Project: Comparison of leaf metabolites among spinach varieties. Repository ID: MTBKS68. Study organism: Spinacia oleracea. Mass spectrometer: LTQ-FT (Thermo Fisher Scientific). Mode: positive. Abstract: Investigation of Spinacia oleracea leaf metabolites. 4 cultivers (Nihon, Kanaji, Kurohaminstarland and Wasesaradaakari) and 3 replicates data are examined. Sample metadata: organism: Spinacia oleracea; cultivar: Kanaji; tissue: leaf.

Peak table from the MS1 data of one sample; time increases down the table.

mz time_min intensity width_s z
235.180 0.21 3.2e5 19 1
380.032 0.40 1.5e5 27 1
376.042 0.43 5.2e4 12 -
380.032 0.51 1.3e5 7 -
236.184 0.66 5.1e4 8 -
376.038 0.77 5.8e5 51 -
235.181 0.77 3.0e5 7 1
380.032 0.77 1.7e5 24 -
236.184 0.86 5.5e4 10 -
378.041 0.86 4.9e4 8 -
235.180 0.96 3.6e5 46 -
380.032 1.44 1.5e5 23 -
377.041 1.44 8.9e4 35 -
379.038 1.44 6.7e4 27 -
376.042 1.44 5.2e4 20 -
235.180 1.67 2.8e5 23 1
236.184 1.67 6.1e4 46 -
609.263 1.67 5.9e4 94 -
379.038 2.08 7.2e4 35 1
380.032 2.11 1.5e5 25 -
380.032 2.28 1.4e5 8 -
235.180 2.53 3.4e5 47 1
380.032 2.68 1.9e5 18 -
376.038 2.72 5.6e5 33 -
235.180 2.72 4.1e5 23 -
379.039 2.72 9.4e4 59 -
376.042 2.72 7.0e4 17 1
609.297 2.72 6.0e4 8 -
236.184 2.87 6.3e4 23 -
377.042 2.90 8.4e4 52 -
609.263 2.95 5.9e4 29 1
380.032 3.10 1.5e5 34 -
377.041 3.10 8.1e4 15 -
236.184 3.10 6.3e4 20 -
376.038 3.33 6.0e5 37 -
235.180 3.33 3.2e5 18 1
609.263 3.33 5.6e4 38 -
810.398 3.44 7.1e4 28 -
235.181 3.53 3.1e5 16 1
380.032 3.59 1.5e5 10 -
236.184 3.73 5.1e4 12 -
380.032 3.76 1.6e5 8 -
236.184 3.96 5.0e4 7 -
378.035 4.05 6.3e5 110 1
235.180 4.05 3.6e5 12 1
235.180 4.28 3.4e5 14 -
380.032 4.28 1.6e5 14 -
235.180 4.44 3.8e5 14 1
380.032 4.44 1.9e5 16 -
376.039 4.50 4.0e5 14 -
378.035 4.71 5.0e5 8 -
235.181 4.71 3.2e5 10 -
376.038 4.87 6.9e5 28 1
235.180 4.87 3.6e5 32 1
540.947 4.87 7.6e4 118 -
236.184 4.87 7.2e4 43 1
380.032 4.90 1.8e5 17 -
609.291 4.90 7.3e4 12 -
609.264 4.90 7.1e4 142 1
540.613 5.20 8.8e4 55 -
376.038 5.24 6.3e5 48 -
378.035 5.24 6.0e5 22 -
235.181 5.24 3.2e5 8 -
380.032 5.24 1.7e5 31 -
553.262 5.24 4.9e4 164 -
235.180 5.33 3.5e5 26 -
235.181 5.71 3.5e5 12 -
810.399 5.77 5.1e4 8 -
376.038 5.83 6.1e5 24 -
380.032 5.83 1.6e5 21 -
235.180 5.86 3.5e5 15 -
609.264 5.86 6.5e4 21 -
236.184 6.03 7.0e4 51 -
235.163 6.23 7.1e5 14 -
118.086 6.23 1.4e5 5 -
394.340 6.26 1.2e5 12 -
1495.707 6.26 8.7e4 16 -
325.112 6.40 2.9e5 11 1
343.123 6.43 8.2e4 7 -
458.186 6.46 4.7e5 8 1
325.113 6.46 4.7e5 10 1
649.217 6.46 1.5e5 8 -
458.181 6.46 7.5e4 8 -
487.165 6.46 6.6e4 10 -
800.302 6.46 5.2e4 10 -
343.123 6.50 7.2e4 16 -
685.239 6.54 1.9e5 24 -
376.038 6.54 7.8e4 10 -
723.194 6.60 2.3e5 19 1
702.265 6.63 1.5e5 17 -
1065.310 6.63 7.3e4 15 1
1044.380 6.63 5.8e4 20 1
235.180 6.63 5.2e4 11 -
543.131 6.66 2.7e5 8 1
360.150 6.66 2.3e5 21 1
522.202 6.66 1.3e5 8 1
629.239 6.66 7.6e4 8 -
263.016 6.66 6.5e4 8 -
381.079 6.69 3.3e5 25 1
235.180 6.73 5.3e4 10 -
263.016 6.76 1.2e5 10 -
235.180 6.82 5.9e4 9 -
664.115 6.87 3.2e5 7 -
613.158 6.87 3.2e5 6 -
1495.703 6.87 5.6e4 13 -
308.091 6.90 2.7e6 8 -
308.088 6.90 4.9e5 8 -
159.113 6.90 4.1e5 8 -
159.112 6.90 6.9e4 9 -
159.111 6.90 5.7e4 8 -
650.206 6.94 1.1e5 12 -
460.202 6.94 8.0e4 12 -
251.069 7.00 5.7e4 10 -
360.149 7.03 8.5e4 16 -
242.990 7.03 7.9e4 5 -
237.060 7.05 5.2e4 8 -
585.105 7.11 5.6e4 11 -
235.180 7.23 7.2e4 19 -
150.058 7.26 6.4e4 7 -
492.174 7.26 5.2e4 16 -
230.990 7.29 1.5e5 5 -
150.058 7.37 9.6e4 10 -
342.085 7.37 7.9e4 7 -
423.016 7.41 1.2e5 9 -
210.060 7.44 1.5e5 11 -
360.150 7.46 8.8e4 17 -
230.990 7.49 2.1e5 19 -
402.087 7.49 1.2e5 14 -
210.061 7.55 1.8e5 17 -
376.038 7.55 1.3e5 14 -
235.180 7.57 6.4e4 7 -
230.990 7.67 1.4e5 17 -
378.035 7.75 1.3e5 54 1
360.150 7.75 8.7e4 19 1
378.035 7.88 1.3e5 24 -
235.180 8.26 7.7e4 66 -
378.035 8.33 1.4e5 29 -
360.150 8.33 5.2e4 21 -
378.035 8.89 1.3e5 20 -
378.035 9.08 1.4e5 42 -
235.180 9.08 7.5e4 27 1
308.091 9.99 1.7e6 6 -
308.088 9.99 2.3e5 6 -
664.115 9.99 1.6e5 6 -
235.180 9.99 9.0e4 164 1
376.038 10.07 2.1e5 156 -
210.061 10.07 1.7e5 7 -
402.087 10.07 8.5e4 8 -
374.108 10.07 8.2e4 9 -
500.048 10.07 7.5e4 7 -
234.061 10.07 5.2e4 6 -
230.990 10.10 6.4e4 8 -
615.034 10.10 5.0e4 11 -
378.035 10.14 1.5e5 144 1
307.083 10.89 1.4e5 11 -
613.158 10.89 8.7e4 15 1
173.128 10.96 5.3e4 22 -
173.128 11.83 4.5e5 12 1
132.102 11.88 8.4e4 8 -
173.126 11.88 5.5e4 14 -
173.128 11.91 4.2e5 14 1
223.107 12.00 8.9e4 12 -
182.081 12.06 2.7e5 8 -
223.108 12.06 2.4e5 8 -
132.102 12.25 9.6e4 8 -
173.128 12.28 5.6e5 12 1
132.102 12.33 8.3e4 10 -
173.128 12.39 1.9e5 15 -
538.127 13.08 5.3e4 12 -
378.035 13.71 1.6e5 100 -
198.112 13.83 5.0e4 13 -
198.112 14.16 1.9e5 8 1
239.139 14.16 1.1e5 6 -
402.197 14.16 9.3e4 10 1
582.275 14.16 5.1e4 8 -
380.032 14.19 4.9e4 38 -
166.086 14.28 7.4e4 5 -
418.170 14.28 5.8e4 5 -
359.154 14.41 1.2e5 8 2
810.414 14.44 1.7e5 597 -
166.086 14.47 5.1e5 11 1
207.114 14.47 8.3e4 8 -
166.087 14.47 7.2e4 10 -
166.084 14.50 7.5e4 11 -
331.165 14.50 6.0e4 10 -
207.113 14.54 1.0e6 8 1
166.086 14.54 6.5e5 8 1
207.113 14.63 1.6e5 7 -
811.417 14.93 6.1e4 407 -
378.035 15.00 1.6e5 78 -
376.038 15.40 2.3e5 283 1
378.035 15.60 1.7e5 44 -
378.035 16.00 1.6e5 8 -
378.035 16.17 1.9e5 11 -
380.032 16.24 5.5e4 102 -
386.202 16.43 8.3e4 8 1
385.185 16.57 5.2e4 9 1
965.276 16.65 1.7e5 11 1
376.038 16.76 2.4e5 88 1
380.032 16.76 5.8e4 43 -
